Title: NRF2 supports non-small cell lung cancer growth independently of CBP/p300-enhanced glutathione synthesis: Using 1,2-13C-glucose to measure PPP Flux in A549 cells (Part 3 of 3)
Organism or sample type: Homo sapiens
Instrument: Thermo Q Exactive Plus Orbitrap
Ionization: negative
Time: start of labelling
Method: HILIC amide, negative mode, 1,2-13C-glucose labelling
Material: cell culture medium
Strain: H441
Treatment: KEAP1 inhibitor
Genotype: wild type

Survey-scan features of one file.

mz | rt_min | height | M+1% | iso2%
124.050 | 2.36 | 4.0e5 | - | -
130.040 | 2.36 | 3.7e5 | - | -
120.056 | 2.36 | 3.0e5 | - | -
92.024 | 2.36 | 2.6e5 | - | -
131.035 | 2.36 | 2.6e5 | - | -
157.051 | 2.36 | 2.5e5 | - | -
163.062 | 2.36 | 2.5e5 | - | -
118.040 | 2.36 | 2.3e5 | - | -
105.045 | 2.36 | 2.2e5 | - | -
171.067 | 2.36 | 2.2e5 | - | -
121.051 | 2.36 | 2.1e5 | - | -
159.067 | 2.36 | 2.0e5 | - | -
148.051 | 2.36 | 2.0e5 | - | -
186.078 | 2.36 | 2.0e5 | - | -
133.051 | 2.36 | 2.0e5 | - | -
147.067 | 2.36 | 1.9e5 | - | -
122.035 | 2.36 | 1.5e5 | - | -
150.066 | 2.36 | 1.4e5 | - | -
96.055 | 2.36 | 1.4e5 | - | -
144.056 | 2.36 | 1.3e5 | - | -
138.066 | 2.36 | 1.2e5 | - | -
134.071 | 2.36 | 1.2e5 | - | -
173.082 | 2.36 | 1.2e5 | - | -
107.024 | 2.36 | 1.0e5 | - | -
177.077 | 2.36 | 8.1e4 | - | -
112.050 | 2.37 | 2.7e5 | - | -
249.100 | 2.39 | 2.4e5 | - | -
216.981 | 2.39 | 1.3e5 | - | -
209.949 | 2.39 | 2.0e5 | - | -
255.822 | 2.39 | 2.0e5 | - | -
182.929 | 2.39 | 1.5e5 | - | -
197.807 | 2.39 | 1.5e5 | - | -
160.841 | 2.39 | 9.9e4 | - | -
184.927 | 2.39 | 7.3e4 | - | -
115.039 | 2.40 | 2.6e5 | - | -
125.899 | 2.41 | 7.4e4 | - | -
60.019 | 2.42 | 1.2e5 | - | -
222.090 | 2.42 | 7.3e4 | - | -
120.056 | 2.43 | 3.0e5 | - | -
157.051 | 2.43 | 2.5e5 | - | -
147.067 | 2.43 | 1.6e5 | - | -
129.091 | 2.43 | 2.2e5 | - | -
135.970 | 2.44 | 4.9e5 | - | -
257.819 | 2.44 | 2.7e5 | - | -
248.846 | 2.44 | 2.5e5 | - | -
209.948 | 2.44 | 1.8e5 | - | -
116.971 | 2.44 | 1.3e5 | - | -
180.839 | 2.44 | 1.0e5 | - | -
162.838 | 2.44 | 9.8e4 | - | -
125.899 | 2.44 | 7.6e4 | - | -
153.030 | 2.44 | 7.1e4 | - | -
192.958 | 2.44 | 7.0e4 | - | -
91.029 | 2.44 | 7.8e5 | - | -
107.035 | 2.44 | 5.5e5 | - | -
132.056 | 2.44 | 4.7e5 | - | -
145.051 | 2.44 | 4.2e5 | - | -
107.043 | 2.44 | 3.6e5 | - | -
124.050 | 2.44 | 3.5e5 | - | -
130.040 | 2.44 | 3.4e5 | - | -
120.056 | 2.44 | 3.0e5 | - | -
171.067 | 2.44 | 2.3e5 | - | -
131.035 | 2.44 | 2.2e5 | - | -
121.051 | 2.44 | 2.1e5 | - | -
118.040 | 2.44 | 2.1e5 | - | -
133.051 | 2.44 | 2.1e5 | - | -
157.051 | 2.44 | 2.0e5 | - | -
163.062 | 2.44 | 2.0e5 | - | -
105.045 | 2.44 | 2.0e5 | - | -
186.078 | 2.44 | 1.7e5 | - | -
148.051 | 2.44 | 1.5e5 | - | -
249.103 | 2.44 | 1.4e5 | - | -
96.055 | 2.44 | 1.0e5 | - | -
144.056 | 2.44 | 1.0e5 | - | -
146.071 | 2.44 | 8.5e4 | - | -
107.024 | 2.44 | 7.9e4 | - | -
90.009 | 2.44 | 7.7e4 | - | -
119.016 | 2.45 | 5.2e5 | - | -
92.024 | 2.45 | 2.7e5 | - | -
110.035 | 2.45 | 1.8e5 | - | -
147.067 | 2.45 | 1.5e5 | - | -
136.051 | 2.45 | 1.4e5 | - | -
134.035 | 2.45 | 1.2e5 | - | -
150.066 | 2.45 | 1.1e5 | - | -
104.024 | 2.45 | 8.0e4 | - | -
173.082 | 2.45 | 7.6e4 | - | -
330.032 | 2.47 | 1.8e5 | - | -
122.035 | 2.47 | 1.4e5 | - | -
159.067 | 2.47 | 1.2e5 | - | -
60.001 | 2.48 | 8.9e4 | - | -
132.056 | 2.49 | 3.7e5 | - | -
145.051 | 2.49 | 3.4e5 | - | -
130.040 | 2.49 | 2.8e5 | - | -
120.056 | 2.49 | 2.4e5 | - | -
127.000 | 2.50 | 7.1e5 | - | -
156.990 | 2.50 | 6.0e5 | - | -
119.946 | 2.50 | 2.6e5 | - | -
92.927 | 2.50 | 2.5e5 | - | -
132.867 | 2.50 | 1.7e5 | - | -
94.924 | 2.50 | 1.4e5 | - | -
96.959 | 2.50 | 1.0e5 | - | -
226.083 | 2.50 | 7.3e4 | - | -
101.023 | 2.51 | 7.6e5 | - | -
124.051 | 2.51 | 2.7e5 | - | -
125.899 | 2.51 | 8.4e4 | - | -
162.838 | 2.52 | 1.0e5 | - | -
213.879 | 2.52 | 9.5e4 | - | -
94.924 | 2.52 | 8.5e4 | - | -
160.841 | 2.52 | 1.5e5 | - | -
92.927 | 2.52 | 1.3e5 | - | -
187.061 | 2.54 | 1.1e5 | - | -
116.971 | 2.54 | 9.5e4 | - | -
119.034 | 2.54 | 1.1e6 | - | -
249.101 | 2.55 | 1.9e5 | - | -
127.000 | 2.57 | 6.4e5 | - | -
83.024 | 2.58 | 9.9e5 | 3 | -
123.055 | 2.58 | 3.0e5 | - | -
138.066 | 2.58 | 1.2e5 | - | -
104.024 | 2.58 | 8.8e4 | - | -
66.008 | 2.58 | 8.3e4 | - | -
91.029 | 2.58 | 9.2e5 | - | -
109.040 | 2.58 | 8.6e5 | 5 | -
132.056 | 2.58 | 6.0e5 | 6 | -
107.035 | 2.58 | 5.7e5 | 4 | -
124.050 | 2.58 | 5.3e5 | - | -
145.051 | 2.58 | 5.1e5 | 6 | -
130.040 | 2.58 | 4.7e5 | 11 | -
120.056 | 2.58 | 3.6e5 | - | -
157.051 | 2.58 | 3.3e5 | - | -
131.035 | 2.58 | 2.9e5 | - | -
133.051 | 2.58 | 2.8e5 | - | -
148.051 | 2.58 | 2.8e5 | - | -
105.045 | 2.58 | 2.7e5 | - | -
159.067 | 2.58 | 2.7e5 | - | -
163.062 | 2.58 | 2.7e5 | - | -
118.040 | 2.58 | 2.7e5 | - | -
136.051 | 2.58 | 2.3e5 | - | -
186.078 | 2.58 | 2.1e5 | - | -
121.051 | 2.58 | 2.0e5 | - | -
122.035 | 2.58 | 2.0e5 | - | -
147.067 | 2.58 | 1.9e5 | - | -
134.035 | 2.58 | 1.7e5 | - | -
150.066 | 2.58 | 1.6e5 | - | -
172.062 | 2.58 | 1.4e5 | - | -
134.071 | 2.58 | 1.4e5 | - | -
146.071 | 2.58 | 1.3e5 | - | -
162.066 | 2.58 | 1.3e5 | - | -
173.082 | 2.58 | 1.2e5 | - | -
144.056 | 2.58 | 1.2e5 | - | -
107.024 | 2.58 | 1.1e5 | - | -
149.046 | 2.58 | 1.0e5 | - | -
185.082 | 2.58 | 8.8e4 | - | -
202.073 | 2.58 | 8.7e4 | - | -
177.077 | 2.58 | 8.6e4 | - | -
108.055 | 2.58 | 8.6e4 | - | -
189.077 | 2.58 | 7.8e4 | - | -
161.082 | 2.58 | 7.7e4 | - | -
107.037 | 2.58 | 7.3e4 | - | -
183.067 | 2.58 | 7.1e4 | - | -
171.067 | 2.59 | 3.6e5 | - | -
175.062 | 2.59 | 1.4e5 | - | -
198.078 | 2.59 | 1.4e5 | - | -
90.008 | 2.59 | 1.2e5 | - | -
96.055 | 2.59 | 1.1e5 | - | -
210.078 | 2.59 | 9.9e4 | - | -
184.062 | 2.59 | 9.6e4 | - | -
89.013 | 2.59 | 9.2e4 | - | -
142.040 | 2.59 | 9.2e4 | - | -
121.040 | 2.59 | 8.9e4 | - | -
212.094 | 2.59 | 8.4e4 | - | -
213.089 | 2.59 | 7.1e4 | - | -
155.035 | 2.59 | 7.1e4 | - | -
127.000 | 2.59 | 6.2e5 | - | -
157.036 | 2.59 | 5.1e5 | - | -
248.846 | 2.59 | 1.8e5 | - | -
357.062 | 2.59 | 1.3e5 | - | -
123.055 | 2.60 | 2.5e5 | - | -
179.046 | 2.60 | 7.3e4 | - | -
242.043 | 2.61 | 2.0e5 | 13 | -
140.985 | 2.61 | 1.8e5 | - | -
129.091 | 2.62 | 2.6e5 | - | -
94.979 | 2.62 | 2.5e5 | - | -
217.020 | 2.62 | 1.1e5 | - | -
121.051 | 2.63 | 9.5e4 | - | -
249.100 | 2.63 | 1.8e5 | - | -
181.071 | 2.63 | 7.0e4 | - | -
300.182 | 2.65 | 1.4e5 | - | -
91.029 | 2.66 | 8.4e5 | - | -
136.060 | 2.66 | 2.7e5 | - | -
107.035 | 2.67 | 6.6e5 | 5 | -
145.051 | 2.67 | 5.9e5 | - | -
107.043 | 2.67 | 5.3e5 | - | -
130.040 | 2.67 | 5.0e5 | - | -
157.051 | 2.67 | 3.6e5 | - | -
131.035 | 2.67 | 3.5e5 | - | -
171.067 | 2.67 | 3.5e5 | - | -
159.067 | 2.67 | 3.1e5 | - | -
148.051 | 2.67 | 2.7e5 | - | -
134.035 | 2.67 | 2.7e5 | - | -
186.078 | 2.67 | 2.5e5 | - | -
144.056 | 2.67 | 1.8e5 | - | -
